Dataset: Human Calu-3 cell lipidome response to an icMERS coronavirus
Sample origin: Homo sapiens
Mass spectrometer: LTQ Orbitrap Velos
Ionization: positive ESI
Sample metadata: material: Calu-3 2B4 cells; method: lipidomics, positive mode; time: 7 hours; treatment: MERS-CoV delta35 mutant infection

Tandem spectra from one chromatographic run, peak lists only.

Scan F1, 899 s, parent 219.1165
big peaks:
91.0614 161.1046 201.1416
mid-size peaks:
141.0660 163.1363 92.1042 177.0841 135.0315 127.0557
small peaks:
109.1086 121.0430 202.1154 71.0835 191.1162 88.9191 145.0685 204.0425

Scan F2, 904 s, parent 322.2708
big peaks:
305.2194 304.3672
small peaks:
238.2649 287.2491 207.2099 170.1173 262.1402 198.0532 240.1268 199.0886 277.2433 132.0080 149.0747 173.1853 269.1959 194.1691 267.3055 266.2451

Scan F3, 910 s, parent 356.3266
big peaks:
320.2641
mid-size peaks:
227.1198
small peaks:
339.2871 338.2017 271.2803 321.3587

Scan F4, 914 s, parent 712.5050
big peaks:
375.1716 431.2339
mid-size peaks:
487.2965
small peaks:
319.1089

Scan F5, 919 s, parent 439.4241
big peaks:
367.2440
mid-size peaks:
128.9538 102.9722 120.0937 218.8165 401.2581 122.9530 130.8501
small peaks:
197.2146 248.8905 103.1389

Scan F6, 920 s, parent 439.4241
big peaks:
226.1710
mid-size peaks:
214.2055
small peaks:
422.4958 421.4773 379.4315 394.3570 355.2051 179.1601 351.3899

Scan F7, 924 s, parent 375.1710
big peaks:
319.1088 375.1716
mid-size peaks:
263.0464

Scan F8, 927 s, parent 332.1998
big peaks:
128.9533 244.1680 166.9867 300.1932 206.9764 119.0856
mid-size peaks:
246.9691 249.8074 314.2429 212.2355 279.9339 116.8468 154.8047 203.1500 100.9607

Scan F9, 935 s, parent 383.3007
big peaks:
365.2954
mid-size peaks:
261.1234 325.3028 320.3337 323.2232
small peaks:
341.3903 324.3737 253.2904 294.3442 309.2966 251.1908 224.0295 366.1764 217.1165 247.2429 347.2835 195.1324 338.3920 327.2789 298.3245 243.2795 295.2265 173.1363 179.1008 225.1890 311.3257 301.2528 367.3250

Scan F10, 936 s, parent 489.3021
big peaks:
377.1778 376.1747
mid-size peaks:
433.2407
small peaks:
489.2979 432.2360 375.1718 415.2022 321.1139 320.1128

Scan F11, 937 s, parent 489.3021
big peaks:
433.2473
mid-size peaks:
432.2615
small peaks:
377.1862 471.2832 376.1535 431.3569

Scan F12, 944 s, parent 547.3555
big peaks:
530.4227 487.2668
mid-size peaks:
505.3288
small peaks:
529.3503 207.9519 488.4663 502.8595 460.5135

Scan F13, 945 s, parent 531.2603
big peaks:
513.5647 486.4493 485.5044
mid-size peaks:
522.0021 432.2668 512.7842 252.1360 379.1783 457.5089 523.1259 499.4437 471.4093 488.3108 217.0276 195.0479 221.2762 405.3558
small peaks:
495.4720 428.6602 514.6020 251.1943 473.3698 189.0912 383.3712 415.6890 478.4735 133.0294 303.3748

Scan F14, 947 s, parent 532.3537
big peaks:
376.1748 432.2373
mid-size peaks:
375.1717 488.3005 431.2338
small peaks:
532.3530

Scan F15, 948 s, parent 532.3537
big peaks:
488.3043 487.3393
mid-size peaks:
432.2342 431.2615
small peaks:
488.9487

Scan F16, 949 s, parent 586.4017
big peaks:
487.4398 569.4911
mid-size peaks:
486.7004 526.3151 568.4286
small peaks:
261.0841 415.3616 533.6572 530.4763 431.3916 337.3190 577.5939 550.5983 469.2572 523.6689 383.1613 451.4134 528.2559 491.0916 401.2506 375.2062 529.2838 434.4105 325.2724 490.2580 327.2740 544.4729 535.3633

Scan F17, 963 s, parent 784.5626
big peaks:
298.2737
mid-size peaks:
766.6243 728.5728 487.3047
small peaks:
280.2495 263.3090 281.2296 765.3762 431.3448 299.3049 245.2778

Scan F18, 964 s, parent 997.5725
big peaks:
510.4142 509.3605 511.4338
small peaks:
980.7224 454.5067 531.4808

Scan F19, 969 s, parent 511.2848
big peaks:
454.2837 453.3885 174.1660
mid-size peaks:
493.4710 503.0768 455.3673 156.0459 227.1678
small peaks:
280.3097 494.5279 465.4057 466.4978 451.3599 339.3556 353.3708 329.2921 393.1873 327.1625 186.1453 313.2329 439.5247 394.4099 135.0274 437.4503 426.4762 225.2319 425.2393

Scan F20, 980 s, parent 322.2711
big peaks:
305.3195 304.2848
mid-size peaks:
287.2887
small peaks:
277.3022 245.0879 182.1364 238.0086 234.2650 269.2894 292.2776 222.2536 233.0826

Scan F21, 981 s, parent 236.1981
big peaks:
194.9916
mid-size peaks:
218.1997
small peaks:
180.2091 138.1143 152.1949 99.1107 83.9458 159.0762 127.0865

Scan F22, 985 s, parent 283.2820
big peaks:
266.2262 248.2388
mid-size peaks:
265.2085
small peaks:
247.2303 185.1577 213.1763

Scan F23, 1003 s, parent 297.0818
big peaks:
280.9900
mid-size peaks:
279.3081
small peaks:
219.1655

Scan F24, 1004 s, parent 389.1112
big peaks:
371.3852
mid-size peaks:
333.2759 372.3555
small peaks:
380.2738 343.3420 344.2930 353.2814 233.2356 163.1490 297.2331 177.1705 269.1954 135.0849 357.3482 329.2417 279.3146 277.1649 235.1459 293.2745 285.3329 167.0514 247.2208 340.4176 222.1757 203.0927 122.9005 155.1424 237.1714

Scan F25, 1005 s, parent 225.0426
big peaks:
209.0285
mid-size peaks:
207.0801 105.0333
small peaks:
166.9577 211.0101 184.8896 207.1868 197.0959 151.1213 208.1694 207.2087 95.0851 182.1537 121.0379 207.1367 202.1297 192.1293 192.1848 223.0938

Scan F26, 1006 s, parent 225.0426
big peaks:
207.1345
mid-size peaks:
209.0568 208.1191
small peaks:
211.0894 81.0991 165.1287 123.0553 94.9396 83.0788 96.9984 121.1472 139.1209 183.1131 104.9482 167.1015 154.0493 149.0950 168.0664

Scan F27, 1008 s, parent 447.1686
big peaks:
335.1833 391.1272
mid-size peaks:
279.1730 271.2194 431.0646 429.4857
small peaks:
215.1605 223.0856 259.0904 141.1480 289.1481 307.2713 241.2549 363.2813 159.0357 147.1511 389.3424

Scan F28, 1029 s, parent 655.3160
big peaks:
599.2524 543.1902
mid-size peaks:
369.1822 655.3145 313.1196
small peaks:
487.1277 283.1093 181.0259

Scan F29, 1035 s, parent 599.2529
big peaks:
543.1905 313.1198
mid-size peaks:
599.2529 369.1823 487.1284
small peaks:
283.1093 184.0732 181.0260 227.0469 257.0577 175.0155

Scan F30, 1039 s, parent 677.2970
big peaks:
677.2971
mid-size peaks:
409.1744 621.2344
small peaks:
471.1299

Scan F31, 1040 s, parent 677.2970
big peaks:
621.3113
mid-size peaks:
471.2503 622.4117
small peaks:
334.1609 409.2216 292.2096 592.4130 524.6767 526.5207 565.2380 205.9381 659.3896 521.3041 575.0956 478.3528 614.5343 577.3620 236.0833 346.3207 253.2207 318.3434 559.2559 619.4977 259.1839 561.2008 648.3304

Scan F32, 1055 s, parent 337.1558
big peaks:
337.1555
small peaks:
319.2618 111.0144 214.8620 123.1171 288.6808 139.1130 158.9014 173.1159 131.8455

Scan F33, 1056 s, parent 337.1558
big peaks:
319.2654
small peaks:
309.2379 277.1505 225.1906 239.2619 177.0372 189.0878 291.2564 205.2216 279.3462 169.1324 215.1736 252.2554 107.0951

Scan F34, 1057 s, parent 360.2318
big peaks:
275.0637 342.2881
mid-size peaks:
325.2894 315.2725 343.3351 252.1805 206.8808 352.8763 340.3350 306.2288
small peaks:
137.0703 131.0345 297.3513 333.2133 319.1740 162.1340 204.0887 303.2460 302.3371 176.1814 139.0783 288.8738 106.9729 288.2158 253.1653 229.2114 287.1691 105.0036

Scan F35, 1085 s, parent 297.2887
big peaks:
279.2697
mid-size peaks:
219.1066 261.2160
small peaks:
233.2331 280.2201 251.3164 262.3049 123.1018 109.1477 237.2233 281.1377 181.1768 193.0937

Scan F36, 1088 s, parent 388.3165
big peaks:
371.2693
mid-size peaks:
370.3681 343.3357 325.3222
small peaks:
304.1077 150.0418 315.2200 353.2137 219.1830 174.1113 236.0926 137.1502 330.2263 120.0319 312.2949 265.1518 272.1192 209.0485 372.2142 340.3748 299.2453 346.4289 126.0627 322.1824 335.1852 280.2995 170.1209 332.2235

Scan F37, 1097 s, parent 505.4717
big peaks:
364.2924
mid-size peaks:
128.9534
small peaks:
206.9768 376.1746 363.2887 105.0712 282.8252 433.9900

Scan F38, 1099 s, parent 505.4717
big peaks:
364.3609 278.2244
mid-size peaks:
488.3593 487.4258 261.2563 363.3563
small peaks:
243.1852 449.3024 278.8318 447.3528 423.4829 177.1186 445.4344 198.1874 489.3229

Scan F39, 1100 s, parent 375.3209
big peaks:
316.1944
mid-size peaks:
319.1087 263.0464
small peaks:
375.3172 128.9530 302.1850 334.2058 293.1857 109.1008 123.1174 149.0608 123.0805 354.8244 344.9691 304.6969 281.1095 353.6506 115.0071 367.3258 122.0831 137.1335

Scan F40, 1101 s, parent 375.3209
big peaks:
188.1341 357.3639 319.2912 316.2617
mid-size peaks:
172.1927 135.0637 125.0842 217.2588 358.3051 93.0139 155.1703 142.1635 291.1381 293.2653 170.1385 109.0877
small peaks:
263.1611 111.0195 330.3930 253.1890 287.2893 312.3270 249.2418 225.1755 266.2530 318.3327 143.0515 284.3141

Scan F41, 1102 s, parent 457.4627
big peaks:
229.2356 228.2321
mid-size peaks:
230.2390
small peaks:
325.1604 352.8665 243.1419 172.9267 242.8137 183.9650 158.1330 132.0497

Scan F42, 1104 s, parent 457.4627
big peaks:
229.2146 228.1871 230.1915

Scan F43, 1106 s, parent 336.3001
big peaks:
318.3769
mid-size peaks:
280.2676 301.3598 252.1685
small peaks:
257.2959 228.0140 266.2346 255.2544 157.1170 222.2839 188.2140 123.0819 281.3516 238.1863 295.2197 313.2317 81.1100 234.2431 218.2172 219.0096 186.8737 276.1244 89.0010

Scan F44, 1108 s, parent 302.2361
big peaks:
285.2092
mid-size peaks:
267.3161
small peaks:
285.9205 145.1718

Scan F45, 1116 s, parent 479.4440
big peaks:
252.2262 251.1744 250.1927
mid-size peaks:
461.4312
small peaks:
235.1746 228.2801 462.4687 419.3097 217.2237 421.4392

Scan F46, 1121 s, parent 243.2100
big peaks:
187.1022 173.0865
mid-size peaks:
201.1073 159.0707 215.1721 161.0798 145.0597 131.0191 147.0617 175.1578 121.0458 133.0920
small peaks:
135.0276 149.1873 163.1154 109.1383 95.0193 225.2267 123.1390 119.0868 117.1048

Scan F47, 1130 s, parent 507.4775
big peaks:
489.4455
mid-size peaks:
422.3633 279.1353 447.4825 490.5875 421.3523 280.2478
small peaks:
394.4348 319.2239 429.3202 461.4671 363.3365 498.3610 491.5068 433.4268 220.1154 465.3557 415.7836 278.3129 281.1622 243.1682 431.4418 335.3893 368.7474 229.0984 197.1508 312.6693 228.2084

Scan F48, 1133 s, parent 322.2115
big peaks:
322.2121
small peaks:
304.2647 121.1015 287.2746 285.8751 261.7127 209.0978 93.1206 155.1495

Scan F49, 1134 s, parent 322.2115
big peaks:
304.2530 305.3171
mid-size peaks:
287.2148
small peaks:
219.1335 262.3304 85.9114 264.0114 149.1657 138.0388 226.1471 221.2680 233.2948 238.0970 148.0322 142.0222 286.2319 306.2286 253.2799 266.1233 224.1540 206.2411 276.2727 150.1960 87.0547 189.0185 171.1409 97.1146 246.1094

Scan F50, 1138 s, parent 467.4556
big peaks:
240.1559 228.1785
mid-size peaks:
449.4155
small peaks:
431.4399 354.1706 459.0117 353.2992

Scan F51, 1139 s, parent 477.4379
big peaks:
419.2553 250.2139
mid-size peaks:
163.0156
small peaks:
124.9996 184.0721 181.0263 300.8736 282.2804 94.0597 257.9803 139.9505 147.1672 307.1847 105.8588 128.1592 202.8798 424.4091
